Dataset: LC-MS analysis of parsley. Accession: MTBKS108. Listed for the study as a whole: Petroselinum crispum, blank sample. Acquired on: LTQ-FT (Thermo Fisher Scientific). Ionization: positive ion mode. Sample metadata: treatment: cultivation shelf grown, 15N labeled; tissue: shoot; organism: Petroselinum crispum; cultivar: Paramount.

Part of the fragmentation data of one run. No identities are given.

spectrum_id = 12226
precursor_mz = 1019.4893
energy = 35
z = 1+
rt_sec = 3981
mz	Relative intensity
310.128	15
311.141	54
461.361	12
473.198	11
529.483	17
709.726	11
727.358	30
821.465	17
839.515	23
856.305	23
857.434	100
871.557	18
889.269	33
1001.476	41

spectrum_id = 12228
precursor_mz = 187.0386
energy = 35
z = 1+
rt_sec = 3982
mz	Relative intensity
114.950	23
130.984	12
143.046	100
159.029	14

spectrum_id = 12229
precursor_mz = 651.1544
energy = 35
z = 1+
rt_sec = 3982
mz	Relative intensity
271.071	100
433.094	6
519.259	66
565.185	7
618.202	7
632.287	6
633.303	4

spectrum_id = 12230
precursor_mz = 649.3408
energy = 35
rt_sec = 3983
mz	Relative intensity
483.319	6
495.396	7
511.288	5
570.503	5
599.330	5
604.833	5
616.557	16
617.399	80
626.138	7
631.289	100

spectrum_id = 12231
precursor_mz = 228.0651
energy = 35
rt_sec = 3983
mz	Relative intensity
147.011	6
168.006	10
169.889	10
172.081	4
175.092	5
182.016	8
183.992	4
186.933	100
192.037	5
193.045	13
210.237	33
211.231	85
213.111	8
216.965	6

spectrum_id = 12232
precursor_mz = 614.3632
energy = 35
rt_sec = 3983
mz	Relative intensity
335.326	45
358.439	33
428.105	35
550.621	61
555.578	68
568.960	35
570.488	47
573.232	87
574.223	42
576.896	48
584.370	79
594.937	74
595.713	87
596.437	100

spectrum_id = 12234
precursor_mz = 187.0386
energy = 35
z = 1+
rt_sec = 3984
mz	Relative intensity
115.048	24
131.041	16
143.016	100
159.038	14

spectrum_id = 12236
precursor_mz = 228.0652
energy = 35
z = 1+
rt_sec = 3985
mz	Relative intensity
84.967	4
139.073	8
151.060	6
170.152	5
171.926	5
181.938	10
186.900	79
193.188	10
208.169	17
210.025	41
211.115	100
217.084	6

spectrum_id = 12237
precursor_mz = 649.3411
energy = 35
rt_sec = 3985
mz	Relative intensity
599.341	5
603.242	6
605.069	9
616.248	5
617.360	100
629.912	5
630.562	5
631.224	69

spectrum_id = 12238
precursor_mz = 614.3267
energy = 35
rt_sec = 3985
mz	Relative intensity
242.970	20
430.992	27
433.366	30
463.291	28
554.248	25
560.357	23
568.695	35
586.332	29
587.369	43
595.667	100
596.614	65
597.501	32
599.689	23
605.064	27

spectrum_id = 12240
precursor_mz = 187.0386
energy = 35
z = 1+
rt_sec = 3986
mz	Relative intensity
115.074	21
130.990	13
143.086	100
159.014	12

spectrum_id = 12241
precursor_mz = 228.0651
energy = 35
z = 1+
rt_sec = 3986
mz	Relative intensity
116.092	7
168.139	7
181.832	11
187.025	100
191.959	7
193.108	11
198.036	8
200.168	15
208.092	22
210.087	82
211.127	75
213.078	10
213.882	9
216.986	27

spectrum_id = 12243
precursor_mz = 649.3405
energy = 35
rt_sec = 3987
mz	Relative intensity
493.339	7
495.351	7
511.387	5
525.363	11
549.487	4
574.978	9
586.771	5
605.596	11
616.500	22
617.302	100
620.417	5
630.490	14
631.195	99
633.034	4

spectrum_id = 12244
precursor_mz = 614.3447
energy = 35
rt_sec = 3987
mz	Relative intensity
287.960	20
335.374	26
351.341	23
361.140	36
417.186	21
463.126	30
558.805	42
561.135	22
570.474	21
578.492	22
583.381	32
595.596	68
596.469	100
597.279	31

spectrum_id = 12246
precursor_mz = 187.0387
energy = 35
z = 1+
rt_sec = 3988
mz	Relative intensity
115.021	22
131.082	16
143.023	100
159.032	14

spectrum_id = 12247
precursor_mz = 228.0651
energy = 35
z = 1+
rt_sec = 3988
mz	Relative intensity
163.934	4
166.089	4
172.028	6
175.146	5
182.127	11
186.933	100
192.104	5
200.067	10
207.151	20
208.092	10
210.151	30
211.079	40
213.051	9
217.054	13

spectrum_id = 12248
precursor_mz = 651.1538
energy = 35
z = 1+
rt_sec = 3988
mz	Relative intensity
271.130	100
433.157	5
519.230	68
565.172	7
618.272	4
632.409	4
633.310	5

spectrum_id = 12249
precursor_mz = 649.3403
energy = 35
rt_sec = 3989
mz	Relative intensity
420.211	7
483.252	5
495.352	10
561.306	5
599.308	10
603.078	11
605.485	9
616.149	10
617.237	100
630.429	17
631.296	87

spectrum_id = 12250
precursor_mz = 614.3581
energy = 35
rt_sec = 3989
mz	Relative intensity
289.080	21
352.334	22
361.127	31
499.522	38
508.766	21
520.679	34
521.407	20
547.517	24
550.362	28
567.887	18
570.335	30
595.328	100
596.359	96
597.225	31

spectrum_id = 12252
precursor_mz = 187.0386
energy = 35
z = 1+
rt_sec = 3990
mz	Relative intensity
114.988	22
131.084	12
142.981	100
159.012	14

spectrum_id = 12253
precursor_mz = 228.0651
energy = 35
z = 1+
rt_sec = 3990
mz	Relative intensity
107.009	8
116.106	8
137.067	12
150.182	11
182.036	20
187.030	100
193.080	13
197.920	8
199.017	16
200.158	36
207.114	23
208.076	91
210.107	71
211.237	69

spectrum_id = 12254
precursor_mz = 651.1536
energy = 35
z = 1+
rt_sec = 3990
mz	Relative intensity
271.075	100
433.263	7
519.175	62
565.216	5
618.185	4

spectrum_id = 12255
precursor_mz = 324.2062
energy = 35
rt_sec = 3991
mz	Relative intensity
268.185	100

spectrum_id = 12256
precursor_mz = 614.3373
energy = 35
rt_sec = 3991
mz	Relative intensity
361.045	55
421.318	19
475.325	18
479.694	20
527.770	19
548.026	25
550.232	22
569.498	23
583.137	20
585.506	16
595.503	100
596.354	66
597.307	36
605.560	22

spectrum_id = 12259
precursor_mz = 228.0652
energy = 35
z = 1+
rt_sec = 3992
mz	Relative intensity
115.972	5
130.023	7
145.153	6
165.894	8
170.085	6
181.982	9
186.843	100
193.153	15
199.963	12
208.147	61
210.029	43
211.119	35
215.925	11
217.102	44

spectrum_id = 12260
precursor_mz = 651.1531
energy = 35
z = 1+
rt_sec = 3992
mz	Relative intensity
271.128	100
433.114	6
519.220	59
565.177	5
633.341	5

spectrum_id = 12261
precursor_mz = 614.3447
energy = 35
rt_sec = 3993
mz	Relative intensity
283.143	35
339.340	45
361.165	65
440.368	23
449.023	23
479.560	22
480.425	38
492.198	28
531.366	23
570.503	48
587.381	25
595.442	100
596.508	66
597.428	95

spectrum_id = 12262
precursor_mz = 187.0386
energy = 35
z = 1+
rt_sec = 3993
mz	Relative intensity
114.966	8
116.017	16
132.038	11
143.041	25
144.066	100
160.057	14

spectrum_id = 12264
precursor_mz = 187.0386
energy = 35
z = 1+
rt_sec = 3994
mz	Relative intensity
114.942	21
131.062	14
143.023	100
159.071	10
187.041	7

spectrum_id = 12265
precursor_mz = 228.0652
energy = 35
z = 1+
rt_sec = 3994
mz	Relative intensity
171.042	5
172.088	6
175.143	8
176.169	6
182.012	7
186.773	100
192.212	4
200.130	20
208.139	46
210.136	36
211.218	21
212.995	5
216.015	12
217.020	17

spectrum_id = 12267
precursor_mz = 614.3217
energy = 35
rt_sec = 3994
mz	Relative intensity
335.289	15
363.426	16
420.865	10
522.351	14
553.145	10
567.538	19
568.364	14
569.709	19
577.206	11
585.244	11
595.337	36
596.298	100
597.382	13
604.402	17

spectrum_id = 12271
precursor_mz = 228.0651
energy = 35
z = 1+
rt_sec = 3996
mz	Relative intensity
116.114	8
168.185	10
170.057	10
172.038	15
175.173	9
182.077	19
187.026	100
200.131	11
207.191	47
208.017	36
210.144	76
211.242	26
213.081	15
217.128	40

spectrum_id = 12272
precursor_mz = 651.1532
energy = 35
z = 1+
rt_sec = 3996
mz	Relative intensity
271.097	100
519.180	58
565.118	4

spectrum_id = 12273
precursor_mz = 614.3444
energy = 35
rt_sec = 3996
mz	Relative intensity
335.281	28
355.324	31
361.087	64
455.990	46
464.814	39
549.734	41
554.347	32
567.265	26
569.524	54
570.706	27
573.121	27
595.233	51
596.352	100
597.466	39

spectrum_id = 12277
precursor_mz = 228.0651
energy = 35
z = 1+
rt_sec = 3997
mz	Relative intensity
130.127	12
165.793	8
168.182	11
170.093	10
172.030	8
182.025	8
186.938	100
193.238	18
200.071	7
208.222	49
210.075	67
211.136	23
215.897	11
217.020	28

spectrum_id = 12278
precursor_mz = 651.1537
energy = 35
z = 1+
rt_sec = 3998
mz	Relative intensity
271.164	100
433.139	5
519.163	65
565.239	4
618.351	5

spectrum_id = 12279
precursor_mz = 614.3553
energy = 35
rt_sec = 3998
mz	Relative intensity
340.398	14
361.079	18
409.754	11
415.335	14
442.833	14
521.243	25
524.182	11
568.495	33
570.228	12
577.901	12
581.592	20
595.637	47
596.446	100
597.428	15

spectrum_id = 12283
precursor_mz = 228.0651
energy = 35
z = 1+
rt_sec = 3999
mz	Relative intensity
116.064	10
143.131	5
169.813	11
182.069	14
184.910	5
187.028	100
193.235	18
200.008	20
207.088	29
208.022	47
210.179	61
210.975	26
213.016	12
216.915	47

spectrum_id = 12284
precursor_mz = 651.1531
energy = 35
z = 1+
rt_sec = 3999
mz	Relative intensity
271.056	100
433.211	6
519.223	58
565.211	6

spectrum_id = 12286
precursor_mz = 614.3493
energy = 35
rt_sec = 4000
mz	Relative intensity
361.130	62
385.187	13
501.794	16
513.132	13
533.439	34
540.268	20
554.627	14
570.591	21
577.837	18
595.520	100
596.396	90
597.205	37
599.389	19
605.926	15

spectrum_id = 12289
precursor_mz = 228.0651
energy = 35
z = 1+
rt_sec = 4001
mz	Relative intensity
158.115	13
169.047	9
170.097	26
178.107	11
182.026	34
184.100	10
187.025	100
198.126	11
200.158	8
208.142	39
210.044	74
211.141	24
215.939	17
219.141	12

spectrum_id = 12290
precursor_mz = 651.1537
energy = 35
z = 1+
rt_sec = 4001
mz	Relative intensity
271.093	100
433.149	6
519.217	61
565.218	6
632.336	4

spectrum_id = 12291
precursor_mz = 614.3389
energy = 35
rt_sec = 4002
mz	Relative intensity
343.190	32
361.179	66
479.337	39
499.440	33
520.640	31
566.487	39
571.327	37
574.051	32
584.248	69
587.336	30
595.255	100
596.316	56
597.290	32
605.214	34

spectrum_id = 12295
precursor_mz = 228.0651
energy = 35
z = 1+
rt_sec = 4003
mz	Relative intensity
125.922	8
157.967	20
170.138	10
184.196	10
186.939	100
192.134	19
193.041	12
200.204	27
206.984	48
208.063	58
210.114	92
211.126	11
216.067	20
217.089	46

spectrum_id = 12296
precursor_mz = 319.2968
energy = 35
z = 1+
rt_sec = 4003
mz	Relative intensity
265.287	4
283.251	47
301.275	100

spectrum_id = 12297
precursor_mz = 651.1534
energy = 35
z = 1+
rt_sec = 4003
mz	Relative intensity
271.061	100
433.079	5
475.193	4
519.203	63
565.040	6

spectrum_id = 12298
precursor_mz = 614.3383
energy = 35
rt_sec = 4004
mz	Relative intensity
314.274	36
361.062	39
442.275	18
478.238	17
479.488	31
532.373	22
535.283	19
538.644	25
549.467	47
553.553	18
556.376	29
595.481	92
596.461	100
604.668	30

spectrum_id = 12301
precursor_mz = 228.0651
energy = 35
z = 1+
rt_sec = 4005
mz	Relative intensity
136.147	11
175.190	20
181.981	36
184.111	13
187.073	100
193.144	32
201.192	26
203.884	30
208.088	68
210.179	98
211.085	59
215.892	13
217.034	50
219.224	20

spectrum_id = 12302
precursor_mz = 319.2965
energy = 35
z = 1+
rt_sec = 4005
mz	Relative intensity
265.358	5
283.329	45
301.283	100

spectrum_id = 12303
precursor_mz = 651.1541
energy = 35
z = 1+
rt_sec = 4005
mz	Relative intensity
271.067	100
433.188	5
475.171	4
519.227	60
565.236	7

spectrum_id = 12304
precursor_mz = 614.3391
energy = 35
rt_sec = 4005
mz	Relative intensity
361.092	11
449.954	11
456.238	12
475.234	13
492.306	15
496.859	14
560.407	19
568.628	17
572.452	11
578.006	23
595.556	35
596.357	100
599.148	12
605.302	18

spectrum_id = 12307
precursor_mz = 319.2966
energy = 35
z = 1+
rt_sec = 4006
mz	Relative intensity
265.301	5
283.313	42
301.282	100

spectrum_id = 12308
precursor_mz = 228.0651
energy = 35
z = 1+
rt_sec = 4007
mz	Relative intensity
108.896	7
153.989	8
155.988	9
175.129	8
183.990	6
186.958	100
193.176	11
200.146	20
205.144	10
206.877	9
208.070	74
210.073	90
211.157	8
217.096	42

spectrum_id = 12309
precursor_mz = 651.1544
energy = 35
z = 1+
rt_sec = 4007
mz	Relative intensity
271.080	100
519.122	54
565.175	4

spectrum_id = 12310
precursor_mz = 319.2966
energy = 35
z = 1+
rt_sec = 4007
mz	Relative intensity
266.332	6
283.330	25
301.343	65
302.311	100

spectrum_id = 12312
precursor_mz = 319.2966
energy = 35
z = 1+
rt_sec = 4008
mz	Relative intensity
265.328	5
283.257	46
301.304	100

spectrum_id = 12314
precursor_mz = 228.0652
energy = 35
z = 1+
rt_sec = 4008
mz	Relative intensity
128.955	7
156.085	29
157.052	13
168.147	10
181.998	11
186.893	100
200.225	13
200.882	7
206.867	15
207.987	99
210.172	76
211.229	32
216.934	46
219.111	8

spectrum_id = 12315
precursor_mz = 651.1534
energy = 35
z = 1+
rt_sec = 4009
mz	Relative intensity
271.077	100
433.067	6
519.252	63
565.297	5

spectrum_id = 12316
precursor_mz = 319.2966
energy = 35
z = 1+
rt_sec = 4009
mz	Relative intensity
283.304	36
284.317	39
301.287	83
302.322	100

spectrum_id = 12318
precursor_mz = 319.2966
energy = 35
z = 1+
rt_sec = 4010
mz	Relative intensity
265.371	5
283.305	46
301.292	100

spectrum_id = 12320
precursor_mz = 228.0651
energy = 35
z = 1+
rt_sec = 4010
mz	Relative intensity
130.058	10
145.978	9
182.045	13
184.053	9
184.975	10
186.044	18
186.970	72
191.999	13
197.955	14
207.095	15
208.087	28
210.107	100
215.811	22
216.970	12

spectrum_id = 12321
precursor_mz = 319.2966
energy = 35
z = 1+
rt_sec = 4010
mz	Relative intensity
266.264	4
283.299	34
284.261	40
301.258	85
302.288	100

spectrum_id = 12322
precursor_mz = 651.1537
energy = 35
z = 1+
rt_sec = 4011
mz	Relative intensity
271.155	100
433.161	5
475.119	4
519.166	65
565.111	6

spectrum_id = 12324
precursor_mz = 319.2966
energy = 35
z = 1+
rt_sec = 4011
mz	Relative intensity
265.362	4
283.273	46
301.377	100

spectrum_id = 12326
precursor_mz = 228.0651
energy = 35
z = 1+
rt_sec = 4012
mz	Relative intensity
109.093	6
130.033	6
170.052	6
175.089	5
182.179	14
186.825	100
192.121	7
205.104	9
208.053	9
210.235	53
211.164	15
213.132	16
217.112	17
219.229	13

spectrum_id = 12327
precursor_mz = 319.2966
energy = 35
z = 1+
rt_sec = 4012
mz	Relative intensity
283.300	17
284.331	45
301.319	44
302.341	100

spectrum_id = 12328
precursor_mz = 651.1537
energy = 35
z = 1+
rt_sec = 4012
mz	Relative intensity
271.085	100
433.220	5
519.188	58
565.163	4

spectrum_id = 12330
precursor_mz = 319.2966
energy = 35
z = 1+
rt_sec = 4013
mz	Relative intensity
265.280	5
283.357	43
301.281	100

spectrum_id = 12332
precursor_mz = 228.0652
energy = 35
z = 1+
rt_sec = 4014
mz	Relative intensity
139.133	5
172.994	5
182.128	5
183.816	5
186.078	20
187.004	100
200.065	24
208.048	5
210.094	51
211.116	5
217.113	11
224.786	4

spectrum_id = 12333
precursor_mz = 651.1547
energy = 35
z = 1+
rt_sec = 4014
mz	Relative intensity
271.081	100
433.246	6
519.146	57
565.142	4

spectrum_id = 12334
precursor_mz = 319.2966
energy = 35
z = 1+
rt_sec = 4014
mz	Relative intensity
283.287	21
301.309	59
302.303	100

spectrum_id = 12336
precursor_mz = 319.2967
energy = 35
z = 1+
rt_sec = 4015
mz	Relative intensity
265.258	5
283.294	45
301.285	100

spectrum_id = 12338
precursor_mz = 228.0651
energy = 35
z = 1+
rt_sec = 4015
mz	Relative intensity
109.066	5
141.829	5
155.948	4
157.088	11
170.187	7
172.082	16
182.106	21
187.040	100
192.180	5
193.018	14
200.053	32
210.093	79
211.065	9
213.199	10

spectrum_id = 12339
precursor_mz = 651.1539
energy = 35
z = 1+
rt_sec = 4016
mz	Relative intensity
271.180	100
433.085	5
519.227	60
565.059	5

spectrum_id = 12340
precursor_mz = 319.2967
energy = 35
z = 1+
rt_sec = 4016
mz	Relative intensity
284.344	46
301.340	30
302.297	100

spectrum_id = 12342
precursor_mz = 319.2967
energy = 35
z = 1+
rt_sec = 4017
mz	Relative intensity
283.275	47
301.269	100

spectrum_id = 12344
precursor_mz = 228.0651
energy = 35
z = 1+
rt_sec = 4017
mz	Relative intensity
158.147	4
165.133	4
170.117	6
186.946	100
193.113	10
200.055	17
206.950	9
207.791	9
210.180	29
211.136	9
217.056	4
224.913	5

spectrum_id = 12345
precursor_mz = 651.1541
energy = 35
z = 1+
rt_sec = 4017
mz	Relative intensity
271.152	100
433.170	7
475.211	4
519.234	71
565.103	5

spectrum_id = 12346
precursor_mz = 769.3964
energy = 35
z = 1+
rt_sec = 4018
mz	Relative intensity
413.503	11
533.224	16
555.528	12
565.226	11
595.569	14
607.395	40
677.609	19
678.829	14
679.477	26
681.598	14
733.181	61
749.959	29
750.972	57
751.584	100

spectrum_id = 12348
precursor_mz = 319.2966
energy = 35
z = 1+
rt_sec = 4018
mz	Relative intensity
265.325	4
283.318	46
301.289	100

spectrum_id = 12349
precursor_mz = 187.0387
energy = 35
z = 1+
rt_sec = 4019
mz	Relative intensity
114.967	20
131.100	12
143.035	100
158.963	14
168.942	6

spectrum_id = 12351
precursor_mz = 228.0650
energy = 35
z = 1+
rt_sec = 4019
mz	Relative intensity
95.071	8
153.893	7
163.810	4
175.088	7
180.919	5
182.065	8
186.877	100
193.157	8
200.207	10
204.962	5
210.053	44
211.135	22
213.177	6
219.035	31

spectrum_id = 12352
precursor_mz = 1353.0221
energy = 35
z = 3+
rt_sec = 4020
mz	Relative intensity
802.434	23
1267.665	38
1276.992	36
1333.076	100
1616.047	11
1633.827	73
1862.203	69

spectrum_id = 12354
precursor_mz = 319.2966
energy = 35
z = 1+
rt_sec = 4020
mz	Relative intensity
265.220	5
283.281	45
301.298	100

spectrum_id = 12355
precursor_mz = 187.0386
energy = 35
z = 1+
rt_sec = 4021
mz	Relative intensity
114.935	27
130.948	10
143.038	100
159.015	16
169.002	4

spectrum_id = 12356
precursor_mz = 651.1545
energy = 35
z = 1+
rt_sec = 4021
mz	Relative intensity
271.086	100
519.144	58
565.108	6

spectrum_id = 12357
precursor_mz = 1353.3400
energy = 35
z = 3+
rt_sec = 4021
mz	Relative intensity
749.460	17
793.173	53
945.425	88
1061.443	52
1156.782	70
1209.785	74
1224.023	27
1293.513	67
1331.910	81
1383.744	100
1434.064	51
1548.641	86
1691.523	26

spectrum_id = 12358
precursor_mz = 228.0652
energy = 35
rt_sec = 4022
mz	Relative intensity
168.087	4
182.035	5
186.899	100
193.242	5
198.124	4
200.167	7
210.019	30
211.095	14

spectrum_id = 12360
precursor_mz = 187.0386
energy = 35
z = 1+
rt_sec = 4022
mz	Relative intensity
115.034	24
131.054	16
142.956	100
159.007	19
168.956	6

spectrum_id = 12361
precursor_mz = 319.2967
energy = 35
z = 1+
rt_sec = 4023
mz	Relative intensity
265.295	5
283.296	41
301.286	100

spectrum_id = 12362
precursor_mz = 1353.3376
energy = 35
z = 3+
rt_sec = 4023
mz	Relative intensity
645.272	34
816.318	17
1075.720	37
1123.540	26
1153.845	35
1193.209	31
1300.163	80
1323.099	100
1329.873	22
1395.963	56
1405.384	81
1627.138	91
1633.480	78
1876.815	65
